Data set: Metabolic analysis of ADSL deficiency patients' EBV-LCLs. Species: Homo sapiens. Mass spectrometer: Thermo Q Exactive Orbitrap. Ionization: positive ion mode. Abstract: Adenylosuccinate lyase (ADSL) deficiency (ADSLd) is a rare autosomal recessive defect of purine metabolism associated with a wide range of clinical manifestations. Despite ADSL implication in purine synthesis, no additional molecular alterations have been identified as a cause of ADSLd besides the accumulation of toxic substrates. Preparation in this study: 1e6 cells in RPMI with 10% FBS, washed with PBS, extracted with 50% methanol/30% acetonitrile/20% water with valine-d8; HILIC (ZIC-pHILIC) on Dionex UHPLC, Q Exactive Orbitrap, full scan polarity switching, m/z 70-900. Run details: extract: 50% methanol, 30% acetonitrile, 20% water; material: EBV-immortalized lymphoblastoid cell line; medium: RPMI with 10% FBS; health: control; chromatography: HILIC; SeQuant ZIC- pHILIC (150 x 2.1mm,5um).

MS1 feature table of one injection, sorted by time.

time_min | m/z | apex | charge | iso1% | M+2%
12.67 | 823.428 | 2.0e5 | 3 | 119 | -
12.67 | 172.133 | 8.9e4 | - | - | -
12.67 | 143.107 | 7.9e4 | - | - | -
12.69 | 618.324 | 4.7e5 | - | - | -
12.69 | 618.574 | 2.1e5 | - | - | -
12.69 | 620.198 | 1.0e5 | - | - | -
12.71 | 260.197 | 1.5e5 | - | - | -
12.71 | 112.120 | 7.9e4 | - | - | -
12.71 | 118.082 | 7.8e4 | - | - | -
12.73 | 380.858 | 1.8e5 | - | - | -
12.73 | 708.511 | 1.3e5 | - | - | -
12.75 | 458.861 | 1.8e5 | - | - | -
12.75 | 619.947 | 1.3e5 | - | - | -
12.75 | 214.107 | 8.9e4 | - | - | -
12.77 | 706.226 | 7.5e5 | - | - | -
12.77 | 360.884 | 2.1e5 | - | - | -
12.77 | 212.105 | 1.6e5 | - | - | -
12.77 | 595.935 | 1.3e5 | - | - | -
12.77 | 283.019 | 1.2e5 | - | - | -
12.77 | 452.843 | 9.4e4 | - | - | -
12.77 | 177.087 | 7.8e4 | - | - | -
12.80 | 261.037 | 1.4e5 | - | - | -
12.80 | 246.134 | 1.1e5 | - | - | -
12.80 | 144.048 | 8.8e4 | - | - | -
12.82 | 265.112 | 9.6e5 | 1 | 15 | -
12.82 | 111.044 | 1.5e5 | - | - | -
12.82 | 278.064 | 1.2e5 | - | - | -
12.82 | 480.843 | 1.2e5 | - | - | -
12.82 | 478.835 | 1.2e5 | - | - | -
12.82 | 239.089 | 9.1e4 | - | - | -
12.82 | 196.097 | 9.0e4 | - | - | -
12.82 | 251.164 | 8.8e4 | - | - | -
12.82 | 154.044 | 7.8e4 | - | - | -
12.84 | 277.103 | 7.0e5 | 1 | 14 | -
12.84 | 151.033 | 1.2e5 | - | - | -
12.84 | 181.122 | 8.6e4 | - | - | -
12.86 | 258.663 | 1.6e5 | - | - | -
12.86 | 122.071 | 1.4e5 | - | - | -
12.86 | 130.123 | 8.4e4 | - | - | -
12.88 | 422.036 | 8.2e5 | 1 | 11 | -
12.88 | 405.009 | 2.8e5 | - | - | -
12.88 | 744.083 | 1.8e5 | - | - | -
12.88 | 620.073 | 1.6e5 | - | - | -
12.88 | 218.102 | 1.2e5 | - | - | -
12.90 | 596.186 | 1.2e5 | - | - | -
12.90 | 556.838 | 9.7e4 | - | - | -
12.92 | 426.992 | 2.0e5 | - | - | -
12.92 | 372.545 | 8.4e4 | - | - | -
12.94 | 708.219 | 1.1e5 | - | - | -
12.94 | 263.087 | 8.6e4 | - | - | -
12.96 | 205.155 | 2.8e5 | - | - | -
12.96 | 596.061 | 1.1e5 | - | - | -
12.98 | 500.817 | 9.7e4 | - | - | -
12.98 | 211.108 | 9.0e4 | - | - | -
12.98 | 622.197 | 8.8e4 | - | - | -
12.98 | 794.745 | 8.5e4 | - | - | -
12.98 | 358.050 | 8.4e4 | - | - | -
13.01 | 697.501 | 1.3e5 | - | - | -
13.01 | 794.412 | 1.2e5 | - | - | -
13.01 | 304.162 | 1.2e5 | - | - | -
13.01 | 258.110 | 1.1e5 | - | - | -
13.01 | 200.092 | 8.5e4 | - | - | -
13.03 | 613.159 | 3.8e5 | 1 | 24 | -
13.03 | 307.083 | 2.1e5 | - | - | -
13.03 | 681.069 | 1.9e5 | - | - | -
13.03 | 707.788 | 1.2e5 | - | - | -
13.03 | 681.355 | 1.1e5 | - | - | -
13.03 | 820.584 | 8.6e4 | - | - | -
13.05 | 621.820 | 8.0e5 | - | - | -
13.05 | 213.094 | 3.6e5 | - | - | -
13.05 | 723.788 | 3.3e5 | - | - | -
13.05 | 844.418 | 2.9e5 | 3 | 85 | -
13.05 | 215.094 | 2.3e5 | - | - | -
13.05 | 681.212 | 2.3e5 | - | - | -
13.05 | 724.360 | 1.9e5 | - | - | -
13.05 | 251.175 | 1.5e5 | - | - | -
13.05 | 680.925 | 1.4e5 | - | - | -
13.05 | 154.086 | 1.4e5 | - | - | -
13.05 | 212.060 | 1.3e5 | - | - | -
13.05 | 572.001 | 1.3e5 | - | - | -
13.05 | 78.881 | 1.3e5 | - | - | -
13.05 | 820.751 | 1.1e5 | - | - | -
13.05 | 679.065 | 1.1e5 | - | - | -
13.05 | 78.913 | 1.0e5 | - | - | -
13.05 | 559.158 | 9.7e4 | - | - | -
13.05 | 231.134 | 9.2e4 | - | - | -
13.05 | 212.077 | 9.2e4 | - | - | -
13.05 | 78.864 | 7.9e4 | - | - | -
13.07 | 529.988 | 6.5e5 | - | - | -
13.07 | 212.087 | 6.0e5 | - | - | -
13.07 | 828.924 | 4.7e5 | - | - | -
13.07 | 621.945 | 4.3e5 | - | - | -
13.07 | 212.106 | 4.2e5 | - | - | -
13.07 | 723.931 | 3.9e5 | - | - | -
13.07 | 712.649 | 3.4e5 | - | - | -
13.07 | 525.030 | 3.3e5 | - | - | -
13.07 | 212.127 | 3.2e5 | - | - | -
13.07 | 724.074 | 3.0e5 | - | - | -
13.07 | 844.251 | 2.2e5 | 2 | 113 | -
13.07 | 832.085 | 2.0e5 | - | - | -
